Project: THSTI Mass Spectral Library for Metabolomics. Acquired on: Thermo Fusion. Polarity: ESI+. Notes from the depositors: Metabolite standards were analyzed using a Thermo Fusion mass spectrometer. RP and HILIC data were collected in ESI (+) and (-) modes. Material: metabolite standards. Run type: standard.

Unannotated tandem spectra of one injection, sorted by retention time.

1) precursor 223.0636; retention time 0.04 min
mz,intensity
105.0221,18
189.0647,18
191.1696,18
209.0133,100

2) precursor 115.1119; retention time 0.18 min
mz,intensity
65.9986,4
81.0009,18
90.9484,23
91.0576,100
95.0166,7
96.9959,6

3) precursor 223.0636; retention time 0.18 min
mz,intensity
91.0583,22
93.9695,20
135.0603,23
138.8911,25
155.9614,27
177.1398,22
207.0343,29
209.0132,100

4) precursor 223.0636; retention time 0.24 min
mz,intensity
53.9503,19
56.9768,19
70.9760,18
91.0581,21
114.0107,19
148.0178,18
209.0135,100

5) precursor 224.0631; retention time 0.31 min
mz,intensity
54.9880,67
72.9306,58
91.0580,68
209.0130,100

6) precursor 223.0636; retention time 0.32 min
mz,intensity
56.8896,27
62.0727,31
87.9883,26
99.1193,29
100.0268,28
110.1135,26
209.0129,100

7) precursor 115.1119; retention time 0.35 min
mz,intensity
80.0051,4
81.0007,14
90.9484,17
91.0582,100
92.0578,6
93.0372,6
95.0168,7
96.9960,17
112.1203,5

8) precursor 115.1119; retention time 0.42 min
mz,intensity
76.8738,4
81.0803,5
90.9485,21
91.0582,100
93.0373,7
95.0167,10
96.9959,10
105.0737,6
108.9590,9

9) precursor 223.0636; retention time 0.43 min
mz,intensity
64.0575,74
69.9292,80
91.0581,94
149.0243,100

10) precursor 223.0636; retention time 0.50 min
mz,intensity
69.9731,22
75.9356,22
84.9604,30
89.8903,24
209.0136,100

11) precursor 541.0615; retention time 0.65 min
mz,intensity
126.0550,2
143.0314,7
148.0369,4
162.0761,9
166.0476,8
180.0867,2
184.0581,84
202.0687,100
264.0157,2
282.0258,5
304.0075,6

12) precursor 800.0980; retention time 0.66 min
mz,intensity
56.9131,2
78.0047,2
80.9875,3
94.1235,2
121.0810,3
134.8703,2
136.8870,2
162.0761,17
180.0880,11
184.0582,67
202.0687,100
242.0343,3
264.0171,9
282.0256,52
286.7113,3
304.0077,18
386.7412,3
461.1081,4
529.1789,3
531.0561,3
542.3066,3
664.2833,2

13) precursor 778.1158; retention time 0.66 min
mz,intensity
84.0446,3
144.0658,2
162.0762,85
180.0868,100
181.0905,2
242.0330,19
260.0436,22

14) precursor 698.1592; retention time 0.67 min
mz,intensity
52.9234,2
70.8793,2
144.0667,3
162.0762,100
180.0868,62
242.0336,12
260.0460,11
262.8631,2

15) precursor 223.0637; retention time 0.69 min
mz,intensity
85.9101,21
164.8574,23
190.8096,24
198.7827,25
209.0132,100

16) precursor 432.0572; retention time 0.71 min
mz,intensity
78.9222,3
84.0452,16
98.9844,77
126.0556,4
144.0665,12
157.8659,3
162.0762,54
173.0210,32
180.0876,4
182.0124,3
201.1243,2
224.0235,6
242.0332,100

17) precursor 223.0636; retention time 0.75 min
mz,intensity
57.0292,19
91.0579,30
109.8620,22
134.1110,24
197.9577,22
209.0132,100

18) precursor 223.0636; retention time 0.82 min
mz,intensity
56.0186,18
66.9484,17
80.9331,20
91.0578,18
148.8730,18
189.0046,20
209.0134,100

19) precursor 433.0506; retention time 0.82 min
mz,intensity
51.0324,32
78.0587,27
98.9848,100
205.1279,27

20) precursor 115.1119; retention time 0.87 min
mz,intensity
55.9021,7
81.0008,15
90.9481,14
91.0581,100
95.0165,18
96.9959,22
102.0458,6
108.9590,7

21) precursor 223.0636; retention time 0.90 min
mz,intensity
61.9772,22
115.1202,23
172.0675,21
209.0134,100

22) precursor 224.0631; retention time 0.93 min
mz,intensity
122.1290,58
138.0312,56
186.9386,62
188.2279,67
209.0129,100
221.0669,69

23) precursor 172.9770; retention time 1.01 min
mz,intensity
90.9038,4
90.9484,5
91.9562,12
98.9850,100
113.9647,18
114.9718,29
119.9512,4
130.9828,6
144.9985,6
147.9301,4

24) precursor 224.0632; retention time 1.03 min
mz,intensity
55.3228,15
59.1621,15
59.6805,18
61.4287,15
62.1740,14
85.2394,19
108.4967,15
155.9756,19
173.5187,100
195.8896,16
202.6795,17
209.0132,32
217.6311,14

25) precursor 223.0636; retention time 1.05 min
mz,intensity
81.0755,28
91.0581,35
92.8800,28
127.0135,23
139.8853,25
157.9087,28
162.1254,24
209.0131,100

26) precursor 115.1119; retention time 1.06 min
mz,intensity
54.0701,5
67.0287,5
81.0008,9
90.9484,13
91.0576,100
93.0373,9
95.0165,11
96.9960,7
103.0176,5
108.9589,7

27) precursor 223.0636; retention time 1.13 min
mz,intensity
171.0938,21
177.9874,23
198.8734,30
209.0137,100

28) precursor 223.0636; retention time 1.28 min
mz,intensity
91.0582,28
108.9095,28
146.9253,24
186.8303,21
209.0130,100

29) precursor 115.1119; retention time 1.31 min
mz,intensity
78.0668,4
81.0009,7
90.9483,10
91.0582,100
92.0577,9
92.0612,4
93.0372,7
95.0166,9
96.9960,21

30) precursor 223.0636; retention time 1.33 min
mz,intensity
62.0457,19
62.9629,20
76.1105,19
92.8625,17
98.1128,19
117.9110,18
150.1363,18
190.8989,16
209.0133,100

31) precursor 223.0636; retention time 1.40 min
mz,intensity
81.0774,20
92.9457,25
94.9881,21
209.0133,100

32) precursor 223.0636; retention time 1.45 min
mz,intensity
90.9521,50
91.0583,100
127.8580,50
152.8995,48
215.9946,48

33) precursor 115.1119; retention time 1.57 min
mz,intensity
81.0011,6
90.9485,16
91.0576,100
92.0576,7
93.0376,4
96.9959,16
108.9587,7

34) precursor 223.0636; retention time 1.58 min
mz,intensity
65.5002,16
65.8616,15
69.8659,15
76.0263,16
84.2925,18
85.6671,17
95.5667,15
111.8321,17
135.1727,19
145.3358,20
173.5177,38
173.5263,64
209.0133,100

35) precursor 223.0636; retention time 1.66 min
mz,intensity
58.0564,24
91.0583,22
183.1547,24
209.0135,100

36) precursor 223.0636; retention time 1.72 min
mz,intensity
84.8843,13
122.8705,18
192.9659,15
209.0132,100
211.7500,15

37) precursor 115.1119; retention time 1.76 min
mz,intensity
81.0009,21
90.9482,10
91.0577,100
92.0578,7
93.0377,5
95.0166,10
96.9959,18
108.9591,6

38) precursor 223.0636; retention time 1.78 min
mz,intensity
51.9120,13
53.2336,13
53.8069,13
54.6418,14
60.2428,14
61.6902,16
69.5102,16
73.4691,16
79.7835,17
91.7667,17
94.7808,14
95.6892,14
120.6894,14
120.7292,14
143.3024,17
165.1293,14
173.5232,100
209.0127,55

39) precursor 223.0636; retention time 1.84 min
mz,intensity
52.5699,20
53.3372,20
65.6707,16
69.8613,15
71.4908,14
75.4184,14
75.6322,16
78.1942,16
80.8057,14
106.3956,15
108.8495,17
121.5186,15
132.4036,17
141.5384,18
173.5180,50
173.5273,67
177.3608,16
209.0134,100

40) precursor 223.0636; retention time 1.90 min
mz,intensity
72.0724,18
85.1046,17
86.8678,21
144.8566,24
209.0140,100

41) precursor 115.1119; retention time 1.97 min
mz,intensity
81.0008,11
90.9483,14
91.0576,100
92.0579,4
92.0613,4
93.0374,6
95.0168,15
96.9958,11
108.9591,4

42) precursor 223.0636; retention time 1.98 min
mz,intensity
52.3741,18
62.5874,17
69.6264,15
95.4610,15
114.4497,16
130.0756,16
145.7946,19
162.7694,20
173.5239,96
209.0134,100

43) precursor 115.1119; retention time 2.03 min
mz,intensity
52.9553,5
81.0009,16
90.9485,23
91.0582,100
92.0614,4
93.0374,5
95.0167,9
96.9960,7
108.9589,6

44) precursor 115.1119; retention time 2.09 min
mz,intensity
76.0323,4
81.0009,7
90.9485,18
91.0576,100
92.0614,4
93.0372,7
95.0167,16
96.9925,4
96.9957,14
108.9589,7

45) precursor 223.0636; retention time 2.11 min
mz,intensity
52.1667,20
56.8330,21
65.9412,18
79.3277,18
82.7727,24
91.0580,23
106.7983,25
107.0751,20
173.5250,100

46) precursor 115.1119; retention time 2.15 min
mz,intensity
59.0179,4
81.0010,15
90.9455,4
90.9485,20
91.0576,100
93.0375,5
93.9817,4
95.0166,6
96.9960,18
108.9591,6

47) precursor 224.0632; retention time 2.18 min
mz,intensity
51.7803,13
56.3007,12
62.0166,12
63.2236,11
81.1979,13
85.7445,13
87.3462,14
107.1692,11
109.8311,15
155.9761,12
165.5139,12
173.5245,100
190.3956,13
191.5917,11
209.0130,25

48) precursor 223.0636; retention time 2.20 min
mz,intensity
51.0530,20
54.0849,18
56.0712,18
56.9351,18
101.9082,17
185.9314,20
209.0132,100

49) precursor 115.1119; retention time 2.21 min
mz,intensity
81.0009,10
90.9485,18
91.0576,100
92.0577,7
93.0372,4
95.0166,13
96.9961,17
108.9591,6

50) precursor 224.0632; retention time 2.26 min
mz,intensity
51.5585,11
58.2195,10
73.8689,10
84.8523,9
88.0356,9
94.8477,9
117.7290,9
137.2659,9
173.5236,100
174.0294,11
209.0132,14

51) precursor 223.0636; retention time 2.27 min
mz,intensity
57.8975,51
145.1314,50
152.1774,42
209.0131,100
